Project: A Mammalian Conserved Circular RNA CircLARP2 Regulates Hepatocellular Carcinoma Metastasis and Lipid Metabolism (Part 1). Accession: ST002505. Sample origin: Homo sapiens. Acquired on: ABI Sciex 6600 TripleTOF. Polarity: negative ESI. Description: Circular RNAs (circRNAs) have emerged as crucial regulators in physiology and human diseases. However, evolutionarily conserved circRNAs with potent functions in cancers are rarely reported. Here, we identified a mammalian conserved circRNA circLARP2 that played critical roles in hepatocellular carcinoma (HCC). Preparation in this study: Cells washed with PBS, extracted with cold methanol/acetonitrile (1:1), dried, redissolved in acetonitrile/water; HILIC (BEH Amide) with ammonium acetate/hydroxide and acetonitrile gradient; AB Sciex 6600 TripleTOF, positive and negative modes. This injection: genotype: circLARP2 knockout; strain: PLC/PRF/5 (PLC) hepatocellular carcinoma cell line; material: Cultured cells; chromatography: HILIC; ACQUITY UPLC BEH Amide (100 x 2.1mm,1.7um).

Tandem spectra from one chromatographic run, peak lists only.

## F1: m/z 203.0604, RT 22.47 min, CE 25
203.0604;25
161.0129;100
158.9968;5
156.9993;5
118.9654;9
114.9377;6

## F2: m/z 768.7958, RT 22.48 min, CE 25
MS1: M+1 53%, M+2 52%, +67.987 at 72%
564.8312;56
496.8558;28
458.9054;28
434.8744;86
329.2565;26
304.9144;100
301.9053;31
211.1471;26
174.9559;47
158.0643;24
153.0869;23
112.9850;65
106.9537;28
102.9556;34

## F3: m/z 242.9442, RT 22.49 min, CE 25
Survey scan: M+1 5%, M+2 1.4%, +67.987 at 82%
174.9559;100
146.9608;26

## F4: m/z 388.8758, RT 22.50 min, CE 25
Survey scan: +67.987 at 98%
276.8978;11
252.9123;12
174.9558;100
146.9610;7

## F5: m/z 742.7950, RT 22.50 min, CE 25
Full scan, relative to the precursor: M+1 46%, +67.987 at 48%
647.0392;32
613.3839;30
562.7845;30
538.8341;100
408.8752;46
278.9146;33
250.3151;27
174.9570;39
156.1962;30
112.9851;76
112.0212;27

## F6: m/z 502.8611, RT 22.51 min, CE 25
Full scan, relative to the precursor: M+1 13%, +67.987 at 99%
434.8775;16
366.8969;5
304.9153;100
236.9381;3
214.9504;3
213.8925;10
174.9558;50

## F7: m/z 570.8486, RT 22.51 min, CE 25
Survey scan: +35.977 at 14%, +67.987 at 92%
508.2554;4
502.1169;3
442.0420;4
440.8381;3
434.8736;39
310.8725;3
304.9539;7
304.9150;100
288.9384;5
278.9159;5
202.2275;4
174.9559;36
129.1118;4
112.9848;6
81.9834;4

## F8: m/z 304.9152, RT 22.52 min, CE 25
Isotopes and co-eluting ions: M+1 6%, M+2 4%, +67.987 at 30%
304.9150;4
174.9559;100
146.9608;16

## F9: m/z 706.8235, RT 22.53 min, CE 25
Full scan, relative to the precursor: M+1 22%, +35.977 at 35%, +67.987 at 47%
653.5925;8
447.8698;8
440.8293;8
435.3966;8
434.8739;88
304.9159;100
218.1518;7
214.8462;15
174.9559;20
112.9850;26

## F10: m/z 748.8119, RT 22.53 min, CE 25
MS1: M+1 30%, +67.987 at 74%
572.8365;19
515.9442;18
476.8613;74
408.8753;100
350.8969;19
331.7798;20
301.9469;30
278.9170;25
273.9474;19
215.0414;44
174.9559;27
142.1493;16
112.9846;45
88.0866;16
81.1017;17

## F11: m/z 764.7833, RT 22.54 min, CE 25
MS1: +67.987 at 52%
760.5385;30
525.6569;36
492.8484;47
424.8487;36
380.4275;38
304.9146;39
301.9059;57
174.9566;45
112.9851;100

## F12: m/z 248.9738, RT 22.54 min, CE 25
248.9740;100
214.1572;3
198.9218;5
180.9729;3
180.9107;67
112.9849;76

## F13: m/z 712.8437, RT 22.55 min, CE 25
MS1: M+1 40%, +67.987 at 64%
605.0892;7
513.9490;7
508.8218;19
440.8332;21
413.6910;8
372.9026;20
361.0050;7
304.9149;100
203.8818;8
174.9568;22
150.1905;6
112.9850;16

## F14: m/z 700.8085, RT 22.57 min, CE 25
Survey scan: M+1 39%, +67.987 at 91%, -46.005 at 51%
564.8279;26
496.8569;15
434.8726;57
434.8131;12
304.9146;100
234.7815;13
174.9557;40
112.9849;30

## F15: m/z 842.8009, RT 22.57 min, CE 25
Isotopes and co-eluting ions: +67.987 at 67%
434.8757;100
387.3624;29
304.9169;64
174.9559;42
112.9848;46

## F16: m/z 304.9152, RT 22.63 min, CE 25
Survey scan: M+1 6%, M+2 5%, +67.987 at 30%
304.9153;3
174.9559;100
146.9607;17

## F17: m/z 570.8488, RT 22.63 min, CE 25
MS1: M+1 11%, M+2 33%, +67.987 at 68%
434.8726;36
379.7247;3
310.8709;3
304.9542;5
304.9149;100
288.9378;4
215.0918;4
174.9561;31

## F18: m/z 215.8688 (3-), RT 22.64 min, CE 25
611.0299;6
596.5315;6
484.3636;5
429.7371;5
280.8636;5
236.8539;5
200.9346;5
157.8629;100
154.9001;4
147.4093;5
140.5243;5
125.8726;91

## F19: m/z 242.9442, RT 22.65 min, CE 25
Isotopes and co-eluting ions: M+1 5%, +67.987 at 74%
174.9559;100
146.9607;26

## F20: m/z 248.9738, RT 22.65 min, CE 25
248.9740;100
220.9087;2
198.9218;5
180.9106;67
112.9849;74

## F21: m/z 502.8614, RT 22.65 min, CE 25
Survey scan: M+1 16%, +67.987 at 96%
434.8741;13
366.8998;5
327.8243;3
304.9150;100
174.9559;43

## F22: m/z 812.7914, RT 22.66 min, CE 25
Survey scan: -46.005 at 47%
540.8391;53
398.2122;55
396.1982;55
137.8683;49
135.1211;54
112.9849;100

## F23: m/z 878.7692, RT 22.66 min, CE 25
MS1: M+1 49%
557.6381;66
538.8367;88
230.2294;63
174.9557;64
112.9848;100
96.9040;54
96.1180;67

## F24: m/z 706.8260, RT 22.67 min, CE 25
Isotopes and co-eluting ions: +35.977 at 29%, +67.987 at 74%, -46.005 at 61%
690.1424;9
502.8642;17
434.8729;98
304.9150;100
174.9561;29
112.9849;19

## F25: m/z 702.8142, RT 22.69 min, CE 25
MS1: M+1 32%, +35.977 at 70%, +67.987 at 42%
567.2328;37
544.8310;38
346.9070;45
304.9160;86
294.8863;65
278.9161;47
257.1682;40
174.9554;58
112.9852;100
79.0526;32

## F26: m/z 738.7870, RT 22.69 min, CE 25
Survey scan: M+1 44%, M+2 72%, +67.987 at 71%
703.0469;41
641.4001;48
551.2053;40
423.9162;40
418.7446;46
398.8472;61
304.9158;43
262.9393;55
207.8258;36
174.9555;71
147.9714;42
112.9849;100

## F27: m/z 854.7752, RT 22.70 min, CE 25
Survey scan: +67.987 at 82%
615.4948;86
190.1016;79
114.9877;92
112.9852;100
96.9745;75

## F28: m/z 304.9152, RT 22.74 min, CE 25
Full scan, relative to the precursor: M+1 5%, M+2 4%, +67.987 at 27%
304.9152;4
174.9559;100
146.9608;17

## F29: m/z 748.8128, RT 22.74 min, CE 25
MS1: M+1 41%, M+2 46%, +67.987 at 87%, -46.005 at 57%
612.2606;24
476.8618;98
460.1284;22
408.8732;100
400.8949;25
335.8742;26
278.9144;47
174.9559;43
112.9851;61

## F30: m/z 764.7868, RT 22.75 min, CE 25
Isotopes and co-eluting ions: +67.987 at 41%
424.8531;50
422.6543;38
408.8697;68
294.8900;48
288.9350;71
278.9167;48
174.9558;57
112.9852;100
